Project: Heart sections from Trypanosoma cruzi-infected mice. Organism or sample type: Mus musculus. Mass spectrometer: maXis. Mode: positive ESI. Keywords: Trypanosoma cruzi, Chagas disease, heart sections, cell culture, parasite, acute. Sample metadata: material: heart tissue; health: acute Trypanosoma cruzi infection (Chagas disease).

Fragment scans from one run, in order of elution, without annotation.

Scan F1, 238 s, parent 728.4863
184.0749;999 | 86.0984;232 | 125.0016;167 | 185.0792;39

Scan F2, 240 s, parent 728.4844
184.0753;999 | 86.0980;278 | 125.0014;218 | 185.0769;53 | 728.4846;32

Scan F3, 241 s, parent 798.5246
184.0748;999 | 86.0982;207 | 125.0013;201 | 185.0782;66 | 79.0559;33

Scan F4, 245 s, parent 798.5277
184.0749;999 | 86.0981;237 | 125.0011;181 | 185.0789;71

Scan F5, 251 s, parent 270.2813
270.2822;999 | 96.0804;209 | 84.0817;175 | 215.0564;151 | 82.0660;148 | 79.0553;130 | 255.1800;113 | 93.0718;103 | 190.0015;96 | 175.9804;93 | 251.2583;62

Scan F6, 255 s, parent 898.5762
184.0750;999 | 86.0980;166 | 125.0009;132 | 185.0776;61

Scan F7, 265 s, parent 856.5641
184.0749;999 | 86.0981;178 | 125.0014;145 | 185.0778;52

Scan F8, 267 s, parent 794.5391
184.0750;999 | 86.0983;210 | 125.0013;184 | 185.0779;76 | 651.5348;34

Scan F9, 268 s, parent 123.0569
123.0568;999 | 80.0517;408 | 96.0460;315

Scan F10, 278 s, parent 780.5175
184.0752;999 | 86.0979;230 | 125.0011;212 | 185.0793;51

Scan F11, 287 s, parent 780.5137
184.0749;999 | 86.0980;224 | 125.0013;205 | 185.0786;47

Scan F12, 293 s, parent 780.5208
184.0750;999 | 86.0980;243 | 125.0019;192 | 185.0784;61

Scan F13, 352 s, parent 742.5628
184.0750;999 | 86.0982;204 | 125.0005;120 | 91.0557;60 | 81.0719;58 | 93.0724;40 | 95.0869;40 | 185.0769;36 | 601.5159;35 | 105.0721;31

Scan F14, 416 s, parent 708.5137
495.2688;999 | 439.2037;809 | 327.0783;703 | 551.3280;490 | 383.1427;442 | 607.3920;396 | 184.0762;314 | 663.4525;293 | 251.0466;244 | 496.2687;230 | 440.2073;198 | 608.3938;193 | 328.0858;146 | 384.1439;139 | 147.1189;126 | 307.1093;111 | 86.0987;106 | 552.3374;96 | 497.2723;80 | 185.0786;77 | 664.4550;74 | 252.0522;60

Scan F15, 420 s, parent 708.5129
327.0802;999 | 495.2672;796 | 383.1421;733 | 439.2046;733 | 607.3931;402 | 551.3292;391 | 251.0482;355 | 663.4554;246 | 496.2718;240 | 440.2066;191 | 384.1444;167 | 608.3967;166 | 147.1182;157 | 328.0826;157 | 552.3325;147 | 664.4576;115 | 708.5145;109 | 307.1115;98 | 91.0560;60 | 252.0519;55 | 184.0760;43 | 497.2720;39

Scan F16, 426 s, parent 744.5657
184.0750;999 | 86.0983;221 | 125.0010;170 | 81.0716;76 | 95.0872;52 | 603.5371;52 | 185.0774;49 | 79.0550;43 | 83.0631;39 | 604.5365;34

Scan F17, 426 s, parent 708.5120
495.2671;999 | 327.0797;790 | 439.2046;775 | 383.1423;720 | 551.3298;536 | 607.3915;532 | 496.2708;299 | 663.4547;287 | 251.0476;243 | 440.2092;242 | 608.3956;204 | 552.3336;169 | 147.1189;148 | 384.1463;144 | 328.0813;136 | 664.4573;135 | 708.5124;86 | 307.1089;80 | 91.0569;66 | 497.2740;60 | 184.0742;45 | 441.2064;35

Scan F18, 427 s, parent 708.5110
495.2667;999 | 327.0789;835 | 383.1414;818 | 439.2038;770 | 551.3278;441 | 607.3918;375 | 251.0483;348 | 496.2704;270 | 328.0830;192 | 440.2077;187 | 384.1457;171 | 147.1185;171 | 663.4533;169 | 552.3330;164 | 608.3953;145 | 307.1093;114 | 664.4564;114 | 497.2779;55 | 184.0744;54 | 708.5126;51 | 91.0559;42 | 553.3374;36

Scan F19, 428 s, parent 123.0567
123.0577;999 | 80.0492;990 | 83.0667;424 | 105.0484;159

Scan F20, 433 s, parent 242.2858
242.2872;999 | 141.9941;162 | 82.0613;140 | 107.0586;140 | 95.0144;130 | 113.0197;130 | 170.0825;117 | 182.1027;117 | 76.0801;54

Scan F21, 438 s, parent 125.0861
83.0624;999 | 125.0839;664 | 85.0776;182

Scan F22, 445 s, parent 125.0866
125.0882;999 | 83.0615;756 | 84.0655;209 | 108.0625;186 | 107.0591;130

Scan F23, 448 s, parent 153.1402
153.1415;999 | 125.1071;143 | 110.0751;141 | 109.0539;129 | 112.0887;104 | 96.0843;102 | 111.0576;84 | 150.0645;79 | 95.0619;68 | 83.0624;66 | 137.0917;54

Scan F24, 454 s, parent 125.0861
125.0898;999 | 83.0642;485 | 84.0839;162

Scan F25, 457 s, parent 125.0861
125.0849;999 | 83.0615;483 | 107.0648;434 | 109.0648;60

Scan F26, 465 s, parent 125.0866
83.0619;999 | 125.0879;461 | 84.0670;115 | 110.0840;103 | 81.0535;75 | 84.0462;71 | 80.0533;68 | 96.0470;68

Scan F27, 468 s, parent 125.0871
83.0622;999 | 125.0875;761 | 82.0563;178 | 108.0549;137 | 107.0592;119

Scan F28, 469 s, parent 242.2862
242.2878;999 | 121.0524;122 | 113.0221;108 | 174.0835;97 | 85.1050;92 | 188.1141;92 | 185.1240;80 | 238.8874;64

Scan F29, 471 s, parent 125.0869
83.0619;999 | 125.0851;388 | 81.0537;289 | 84.0628;228 | 84.0837;222 | 108.0539;183 | 83.1192;61

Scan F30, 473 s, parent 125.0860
125.0837;999 | 83.0607;621 | 107.0618;467 | 107.0903;258 | 84.0564;144 | 82.9419;139 | 84.0464;139 | 81.0586;129 | 108.9802;89
